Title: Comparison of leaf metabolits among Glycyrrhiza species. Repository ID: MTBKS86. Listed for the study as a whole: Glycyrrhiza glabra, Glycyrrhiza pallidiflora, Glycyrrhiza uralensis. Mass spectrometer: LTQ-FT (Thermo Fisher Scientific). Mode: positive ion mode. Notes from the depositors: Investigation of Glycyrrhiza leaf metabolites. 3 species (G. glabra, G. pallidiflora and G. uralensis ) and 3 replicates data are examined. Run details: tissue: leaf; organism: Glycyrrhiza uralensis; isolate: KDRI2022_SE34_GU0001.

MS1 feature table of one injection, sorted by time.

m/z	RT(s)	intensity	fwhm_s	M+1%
946.322	2068	2.7e4	6	-
1211.278	2068	2.0e4	6	-
433.114	2070	5.2e4	13	20
797.217	2070	4.9e4	7	37
236.184	2070	3.8e4	29	-
271.188	2070	2.8e4	28	-
375.202	2070	2.5e4	6	-
612.210	2070	1.5e4	49	-
392.228	2071	9.6e4	10	23
693.189	2071	8.8e4	6	31
771.380	2071	5.5e4	9	-
397.184	2071	3.8e4	9	-
1206.538	2071	2.2e4	6	-
443.189	2071	1.5e4	8	-
766.424	2073	5.3e4	9	-
392.218	2073	1.5e4	9	-
551.104	2074	9.5e4	11	26
793.182	2074	9.1e4	9	39
771.185	2074	8.9e4	7	28
793.138	2074	2.3e4	7	-
788.227	2074	2.2e4	9	-
793.166	2074	1.7e4	7	-
573.086	2074	1.6e4	11	-
385.601	2074	1.6e4	7	-
1281.614	2077	8.6e4	8	75
441.246	2077	5.8e4	8	-
817.184	2077	1.8e4	10	-
435.129	2077	1.7e4	8	-
1074.405	2078	5.4e4	10	42
787.210	2078	4.8e4	7	40
689.207	2078	4.2e4	5	-
667.225	2078	2.8e4	5	-
877.315	2078	2.3e4	9	-
1057.379	2078	1.9e4	6	-
685.255	2078	1.5e4	6	-
1267.635	2080	9.4e4	5	53
1079.361	2080	3.0e4	9	-
990.348	2082	6.4e4	12	39
811.268	2082	4.5e4	8	-
995.304	2082	3.8e4	9	56
436.179	2082	3.1e4	8	-
644.314	2082	2.2e4	6	-
379.040	2082	2.1e4	6	-
987.483	2083	3.7e4	7	62
631.204	2083	2.0e4	8	-
1032.323	2085	3.5e4	6	-
889.207	2085	2.0e4	4	-
636.260	2086	4.4e4	7	-
606.277	2086	1.9e4	8	-
611.232	2086	1.7e4	7	-
1367.617	2087	3.6e4	7	-
1028.489	2087	2.8e4	10	85
844.289	2087	2.1e4	6	-
540.613	2087	1.6e4	13	70
1058.411	2089	9.1e4	8	54
879.331	2089	6.2e4	8	43
1063.366	2089	4.8e4	8	58
378.025	2089	3.4e4	25	-
771.214	2089	3.1e4	6	-
1160.407	2089	2.7e4	8	54
1165.363	2089	1.8e4	7	-
637.214	2089	1.6e4	6	-
879.277	2089	1.5e4	8	-
476.250	2090	5.1e4	7	-
481.205	2090	4.1e4	8	35
654.241	2090	3.9e4	7	-
659.196	2090	3.7e4	7	-
1306.465	2090	1.9e4	8	-
895.325	2090	1.7e4	8	-
655.188	2092	9.2e4	6	-
634.244	2092	2.4e4	4	-
611.365	2093	4.0e4	7	-
376.028	2093	3.6e4	25	-
378.025	2093	3.1e4	35	-
417.119	2094	4.2e4	7	-
267.545	2094	3.3e4	5	30
307.545	2094	1.5e4	9	-
267.549	2096	8.2e4	7	17
554.083	2096	6.3e4	8	42
377.042	2096	4.7e4	12	-
287.055	2097	8.8e4	8	-
267.557	2097	7.6e4	9	25
308.001	2097	6.3e4	66	-
267.546	2097	6.3e4	8	29
1091.113	2097	3.4e4	8	-
1088.188	2097	3.2e4	5	81
1143.385	2097	3.1e4	11	60
267.559	2097	2.8e4	9	-
479.189	2097	2.4e4	5	-
287.049	2097	1.6e4	9	-
607.203	2098	4.0e4	8	-
624.230	2098	4.0e4	11	-
236.184	2098	3.3e4	21	-
1141.307	2098	2.5e4	7	-
629.186	2098	2.4e4	11	-
957.326	2101	4.8e4	6	-
376.028	2101	3.6e4	10	29
873.192	2101	1.8e4	6	-
539.636	2101	1.7e4	11	-
658.330	2102	6.4e4	8	-
663.285	2102	4.8e4	6	-
974.288	2102	3.2e4	6	-
449.108	2102	3.1e4	7	-
873.160	2102	2.9e4	6	-
359.750	2102	1.6e4	25	-
653.305	2104	9.3e4	5	-
717.319	2104	8.7e4	7	-
1031.500	2104	8.2e4	9	58
295.103	2104	7.9e4	9	-
845.390	2104	7.5e4	7	41
442.197	2104	7.4e4	7	53
220.125	2104	5.6e4	9	-
220.127	2104	3.9e4	7	-
423.210	2104	3.6e4	9	-
220.119	2104	2.8e4	7	-
220.121	2104	2.4e4	9	-
220.124	2104	2.1e4	9	-
311.995	2104	2.1e4	28	-
539.596	2104	1.9e4	21	-
580.334	2106	3.9e4	6	-
1022.028	2106	1.8e4	8	-
867.468	2106	1.7e4	7	-
1044.484	2108	6.3e4	10	67
1144.412	2108	4.2e4	9	-
479.119	2108	3.9e4	8	-
1127.386	2108	2.7e4	7	-
833.252	2108	2.7e4	8	-
989.498	2108	1.9e4	8	-
609.349	2108	1.9e4	16	-
1149.367	2108	1.7e4	8	-
272.115	2108	1.6e4	9	-
331.082	2110	9.7e4	10	25
465.103	2110	4.2e4	26	-
811.269	2110	3.8e4	10	-
828.295	2110	3.4e4	8	55
331.073	2110	1.9e4	7	-
419.098	2111	4.6e4	8	-
1058.413	2111	1.9e4	8	-
282.561	2111	1.6e4	8	-
565.098	2113	6.4e4	8	20
781.220	2113	4.8e4	13	33
971.488	2113	4.8e4	7	72
760.414	2113	4.3e4	9	45
679.188	2113	4.2e4	16	-
565.132	2113	2.6e4	9	25
479.189	2114	3.0e4	12	-
815.278	2114	2.0e4	13	51
634.244	2116	3.1e4	7	-
565.322	2116	2.3e4	10	-
582.349	2116	2.2e4	12	-
587.305	2117	4.6e4	12	-
850.315	2117	1.8e4	7	-
510.191	2117	1.7e4	10	71
449.108	2119	3.0e4	9	-
726.298	2119	2.9e4	6	-
1010.440	2119	2.7e4	15	55
236.184	2120	3.4e4	28	-
436.218	2120	3.1e4	9	-
419.192	2120	1.8e4	6	-
557.091	2121	8.2e4	10	27
441.174	2121	5.5e4	9	-
459.223	2121	4.5e4	9	-
707.204	2121	2.7e4	9	-
756.419	2121	2.6e4	7	-
519.095	2121	1.9e4	6	-
267.555	2121	1.6e4	8	-
423.211	2121	1.6e4	6	-
556.261	2123	7.6e4	8	36
862.416	2123	6.7e4	6	39
845.440	2123	6.4e4	6	48
632.228	2123	4.9e4	8	-
561.216	2123	4.5e4	12	-
867.370	2123	4.5e4	6	43
974.353	2123	4.4e4	6	-
979.309	2123	4.2e4	6	45
1060.477	2123	4.2e4	11	59
867.403	2123	3.7e4	6	45
442.197	2123	3.5e4	6	-
1031.500	2123	3.4e4	8	60
439.231	2123	3.1e4	9	-
708.208	2123	2.1e4	6	-
295.103	2123	1.9e4	6	-
429.153	2123	1.7e4	6	-
272.115	2123	1.6e4	6	-
747.249	2124	9.2e4	6	31
774.429	2124	7.8e4	11	50
742.255	2124	2.1e4	6	-
537.125	2124	2.0e4	8	-
220.125	2124	1.6e4	6	-
457.208	2126	6.4e4	8	-
692.314	2126	2.8e4	8	-
607.203	2126	2.2e4	9	-
697.269	2126	2.2e4	7	-
644.278	2126	1.9e4	5	-
380.033	2127	9.6e4	60	16
447.093	2127	3.4e4	30	-
479.189	2127	2.8e4	13	-
1028.452	2127	2.4e4	8	-
612.210	2127	2.3e4	23	-
609.271	2127	1.7e4	10	-
